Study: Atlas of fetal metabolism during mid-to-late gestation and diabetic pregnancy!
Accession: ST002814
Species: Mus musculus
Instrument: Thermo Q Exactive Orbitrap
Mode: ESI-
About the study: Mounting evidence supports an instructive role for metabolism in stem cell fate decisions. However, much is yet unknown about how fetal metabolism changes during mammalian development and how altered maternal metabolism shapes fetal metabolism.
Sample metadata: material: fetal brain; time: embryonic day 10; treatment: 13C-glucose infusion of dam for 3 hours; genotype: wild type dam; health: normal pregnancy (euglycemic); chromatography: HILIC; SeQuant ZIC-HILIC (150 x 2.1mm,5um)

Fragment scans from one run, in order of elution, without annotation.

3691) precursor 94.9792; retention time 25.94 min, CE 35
76.969(1000),
94.979(745)

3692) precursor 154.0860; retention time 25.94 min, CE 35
66.026(60),
70.899(58),
85.003(79),
127.025(103),
154.086(1000)

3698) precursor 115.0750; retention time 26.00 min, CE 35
52.032(50),
68.994(165),
71.012(1000),
71.049(144),
115.075(315)

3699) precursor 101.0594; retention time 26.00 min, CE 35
57.033(715),
59.012(1000),
59.024(143),
60.008(416)

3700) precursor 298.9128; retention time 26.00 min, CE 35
58.078(36),
131.042(46),
152.066(41),
182.196(41),
182.214(54),
214.913(246),
232.925(99),
259.107(57),
272.177(43),
277.190(47),
280.903(1000),
298.912(204)

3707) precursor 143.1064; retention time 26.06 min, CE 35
51.966(71),
71.049(76),
78.999(242),
97.065(96),
99.044(264),
99.080(149),
143.106(1000)

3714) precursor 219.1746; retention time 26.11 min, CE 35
219.085(13),
219.116(6),
219.140(9),
219.175(1000),
219.219(10),
219.252(9)

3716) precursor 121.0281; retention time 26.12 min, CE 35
79.956(86),
93.033(169),
94.992(147),
121.028(1000)

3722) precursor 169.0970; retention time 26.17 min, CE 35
66.997(25),
68.013(41),
71.012(63),
82.028(23),
125.096(61),
169.097(1000)

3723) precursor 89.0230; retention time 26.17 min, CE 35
50.948(28),
66.043(34),
71.012(37),
77.980(35),
89.023(1000)

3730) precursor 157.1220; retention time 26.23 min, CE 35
84.864(24),
90.970(88),
113.059(130),
113.095(30),
157.122(1000)

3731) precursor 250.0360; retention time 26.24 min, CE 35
79.956(29),
165.998(16),
166.053(1000),
166.075(17),
166.080(13)

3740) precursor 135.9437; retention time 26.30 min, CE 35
79.108(15),
80.964(39),
94.979(18),
109.941(1000),
110.944(21),
135.944(702)

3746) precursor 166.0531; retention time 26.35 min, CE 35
68.994(76),
79.956(376),
80.964(31),
122.966(11),
140.976(6),
166.053(1000)

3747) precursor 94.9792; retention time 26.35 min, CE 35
76.969(1000),
94.979(779)

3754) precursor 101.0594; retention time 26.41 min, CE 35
57.033(955),
59.012(1000),
59.024(212),
60.008(681)

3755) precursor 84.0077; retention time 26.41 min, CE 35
51.850(875),
55.854(880),
62.771(923),
74.196(1000)

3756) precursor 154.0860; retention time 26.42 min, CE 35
52.287(66),
53.863(69),
54.515(68),
57.129(83),
66.826(72),
73.034(74),
80.794(78),
97.310(81),
120.548(89),
127.025(223),
147.526(81),
154.086(1000)

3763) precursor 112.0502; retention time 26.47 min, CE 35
52.780(42),
65.561(33),
68.994(644),
76.074(41),
79.366(40),
86.139(36),
87.787(37),
91.242(49),
91.304(41),
97.202(36),
112.050(1000)

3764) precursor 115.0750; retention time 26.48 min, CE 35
68.994(201),
71.012(1000),
71.049(228),
72.016(51),
87.055(65),
115.075(347)

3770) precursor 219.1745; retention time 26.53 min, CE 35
219.094(11),
219.116(9),
219.175(1000),
219.210(9),
219.218(5),
219.267(12)

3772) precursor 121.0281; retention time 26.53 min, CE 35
93.033(203),
94.992(147),
121.028(1000)

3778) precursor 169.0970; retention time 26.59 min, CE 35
71.012(74),
82.028(34),
89.009(25),
169.097(1000)

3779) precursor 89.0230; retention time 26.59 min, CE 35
59.012(49),
71.013(39),
73.010(51),
76.969(38),
89.023(1000)

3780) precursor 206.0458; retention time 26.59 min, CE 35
55.971(15),
79.956(85),
81.070(17),
166.053(1000),
167.056(19)

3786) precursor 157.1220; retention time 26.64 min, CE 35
74.992(29),
90.970(103),
113.060(131),
113.095(36),
129.054(29),
134.972(32),
142.951(28),
157.122(1000)

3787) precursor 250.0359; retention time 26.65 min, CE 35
79.956(17),
110.034(13),
165.997(17),
166.032(19),
166.053(1000)

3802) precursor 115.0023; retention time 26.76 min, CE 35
59.012(63),
68.994(150),
69.894(45),
71.012(1000),
71.049(164)

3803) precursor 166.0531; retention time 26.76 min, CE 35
68.994(66),
79.956(370),
79.977(6),
80.964(30),
122.966(13),
140.977(9),
166.053(1000)

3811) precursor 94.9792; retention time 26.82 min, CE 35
76.969(1000),
94.979(823)

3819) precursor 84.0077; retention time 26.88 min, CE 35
62.821(915),
65.816(923),
66.950(1000),
70.906(989)

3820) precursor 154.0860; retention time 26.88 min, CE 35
63.978(92),
85.002(84),
93.883(87),
102.074(87),
110.060(117),
111.043(93),
127.025(134),
154.086(1000)

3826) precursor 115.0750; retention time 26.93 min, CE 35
59.012(60),
68.994(127),
71.012(1000),
71.049(158),
97.028(59),
104.884(46),
115.075(346)

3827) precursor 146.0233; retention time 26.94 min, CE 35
50.488(756),
80.751(893),
81.912(794),
91.242(953),
104.988(904),
118.779(812),
141.134(1000)

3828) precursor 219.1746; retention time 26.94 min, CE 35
219.090(15),
219.116(9),
219.175(1000),
219.209(11),
219.220(5),
219.270(9)

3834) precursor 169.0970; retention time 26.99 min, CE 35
66.033(21),
71.012(68),
82.028(29),
125.096(50),
166.819(24),
169.097(1000)

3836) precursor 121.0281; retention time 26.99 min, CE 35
79.956(134),
84.901(65),
88.061(76),
91.018(83),
93.033(175),
118.079(86),
121.028(1000)

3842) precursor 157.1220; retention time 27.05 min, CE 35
84.055(31),
90.970(157),
113.060(129),
147.822(31),
153.953(31),
157.122(1000)

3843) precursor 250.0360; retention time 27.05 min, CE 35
63.990(11),
79.956(29),
133.821(15),
165.997(16),
166.053(1000),
209.140(14),
231.010(16)

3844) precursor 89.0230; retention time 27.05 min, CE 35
59.012(54),
62.014(38),
73.010(60),
89.023(1000)

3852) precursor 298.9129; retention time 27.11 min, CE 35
58.002(34),
214.913(179),
232.924(131),
259.106(49),
265.334(49),
280.903(1000),
285.916(46),
297.285(47),
298.912(102)

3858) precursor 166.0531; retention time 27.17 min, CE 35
68.994(67),
79.956(367),
79.977(5),
80.964(28),
122.966(16),
140.977(8),
166.053(1000)

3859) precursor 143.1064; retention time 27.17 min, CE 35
78.999(240),
99.044(194),
99.924(70),
129.124(67),
143.106(1000)

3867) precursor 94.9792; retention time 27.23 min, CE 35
76.969(1000),
77.968(11),
94.979(809)

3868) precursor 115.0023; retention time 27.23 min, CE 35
54.041(37),
59.012(53),
68.994(158),
71.012(1000),
71.049(112),
79.891(40),
115.003(82)

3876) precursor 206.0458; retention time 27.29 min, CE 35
79.956(49),
126.118(14),
154.102(12),
155.947(13),
158.201(13),
166.032(21),
166.053(1000),
188.938(16),
193.805(13)

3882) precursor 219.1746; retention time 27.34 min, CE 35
219.093(15),
219.116(9),
219.175(1000),
219.248(8),
219.271(8)

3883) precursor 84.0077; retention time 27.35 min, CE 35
56.402(1000),
57.120(826)

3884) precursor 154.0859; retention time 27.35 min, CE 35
53.424(83),
56.446(96),
85.003(99),
123.228(110),
127.025(176),
154.086(1000)

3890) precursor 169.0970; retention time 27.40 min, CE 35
57.016(23),
71.012(72),
78.057(24),
125.095(38),
140.070(32),
162.795(25),
169.097(1000)

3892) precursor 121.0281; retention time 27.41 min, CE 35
69.087(77),
79.956(96),
93.033(157),
94.991(116),
121.028(1000)
